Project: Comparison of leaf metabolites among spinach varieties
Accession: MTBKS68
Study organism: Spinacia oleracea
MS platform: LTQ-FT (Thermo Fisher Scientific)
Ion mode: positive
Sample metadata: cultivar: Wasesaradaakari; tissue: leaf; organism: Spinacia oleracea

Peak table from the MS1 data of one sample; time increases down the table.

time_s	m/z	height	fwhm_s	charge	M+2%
3320	378.020	7.3e3	11	-	-
3320	189.020	5.3e3	23	-	-
3320	117.590	5.0e3	19	-	-
3322	359.744	5.2e3	19	-	-
3322	1185.651	4.8e3	23	-	-
3324	380.040	4.0e3	68	-	-
3324	811.350	3.2e3	36	-	-
3325	1253.535	5.4e3	21	-	-
3325	755.064	4.5e3	9	-	-
3327	611.270	3.0e3	28	-	-
3329	819.416	3.8e3	17	-	-
3331	189.018	1.1e4	9	-	-
3331	810.849	7.6e3	23	-	-
3333	308.001	3.3e4	32	-	-
3333	378.020	6.1e3	17	-	-
3333	380.042	5.3e3	58	-	-
3335	309.998	2.6e4	23	-	-
3335	562.337	1.0e4	18	2	-
3335	1219.560	5.8e3	13	-	-
3335	541.290	4.0e3	13	-	-
3337	405.209	9.0e3	42	-	-
3337	1116.060	5.0e3	13	-	-
3338	304.637	1.0e4	20	-	-
3338	541.616	9.0e3	17	-	-
3338	405.461	7.7e3	48	-	-
3338	269.814	5.8e3	34	-	-
3338	811.451	4.4e3	19	-	-
3340	309.997	2.3e4	9	-	-
3340	117.590	4.7e3	19	-	-
3342	188.019	1.5e4	9	-	-
3342	405.209	8.5e3	13	-	-
3342	359.750	7.8e3	15	-	-
3342	984.315	5.3e3	47	-	-
3342	608.268	4.6e3	76	-	-
3344	380.027	1.1e4	18	-	-
3344	359.743	9.5e3	9	-	-
3344	394.327	5.8e3	9	-	-
3344	394.322	3.6e3	20	-	-
3346	610.212	5.0e3	112	-	-
3348	541.290	3.9e3	29	-	-
3348	376.062	1.6e3	11	-	-
3349	609.298	3.8e4	22	-	-
3349	810.463	1.0e4	15	-	-
3351	570.327	2.2e4	15	1	-
3351	811.940	3.4e3	24	-	-
3353	188.019	1.4e4	18	-	-
3353	1253.535	4.3e3	15	-	-
3353	405.467	1.9e3	7	-	-
3355	811.350	2.7e3	20	-	-
3355	405.219	2.5e3	15	-	-
3357	810.434	3.1e4	39	2	-
3357	189.018	1.5e4	29	-	-
3357	810.951	1.1e4	44	-	-
3357	376.023	8.2e3	39	-	-
3357	117.590	7.0e3	26	-	-
3357	811.456	4.3e3	18	-	-
3359	269.814	5.2e3	13	-	-
3361	308.001	4.1e4	29	-	-
3361	309.998	2.9e4	33	1	-
3361	405.209	1.1e4	43	-	-
3361	609.243	8.0e3	81	-	-
3361	751.070	6.8e3	29	-	-
3361	469.354	6.0e3	70	-	-
3361	305.143	5.8e3	24	-	-
3361	819.417	5.3e3	15	-	-
3361	379.033	4.7e3	21	-	-
3361	188.022	1.8e3	20	-	-
3362	381.036	2.7e4	56	-	-
3362	188.019	1.5e4	31	-	-
3362	540.956	9.1e3	22	-	-
3362	304.637	8.1e3	35	-	-
3362	188.021	8.0e3	36	-	-
3364	570.813	2.6e3	16	-	-
3366	548.269	8.6e3	63	-	-
3368	309.994	2.9e3	22	-	-
3370	611.299	3.4e3	50	-	-
3371	380.042	4.4e3	27	-	-
3373	378.031	2.3e4	14	-	-
3373	539.631	6.2e3	18	-	-
3373	269.812	5.7e3	18	-	-
3373	844.458	4.4e3	21	-	-
3375	551.352	6.6e3	38	-	-
3375	1360.761	6.6e3	9	-	-
3377	570.827	2.1e4	49	-	-
3377	1139.654	8.7e3	29	-	-
3377	547.934	7.9e3	41	-	-
3377	235.174	3.2e3	23	-	-
3377	117.591	2.1e3	9	-	-
3380	189.018	1.1e4	21	-	-
3380	304.636	8.7e3	7	-	-
3380	117.590	5.0e3	21	-	-
3380	540.627	3.0e3	14	-	-
3380	378.013	2.7e3	23	-	-
3382	810.901	3.3e4	7	-	-
3382	405.453	5.0e3	36	-	-
3384	376.042	2.6e4	11	-	-
3384	611.270	4.1e3	49	-	-
3386	379.030	3.5e3	52	-	-
3387	309.998	2.9e4	11	-	-
3387	562.838	6.1e3	22	-	-
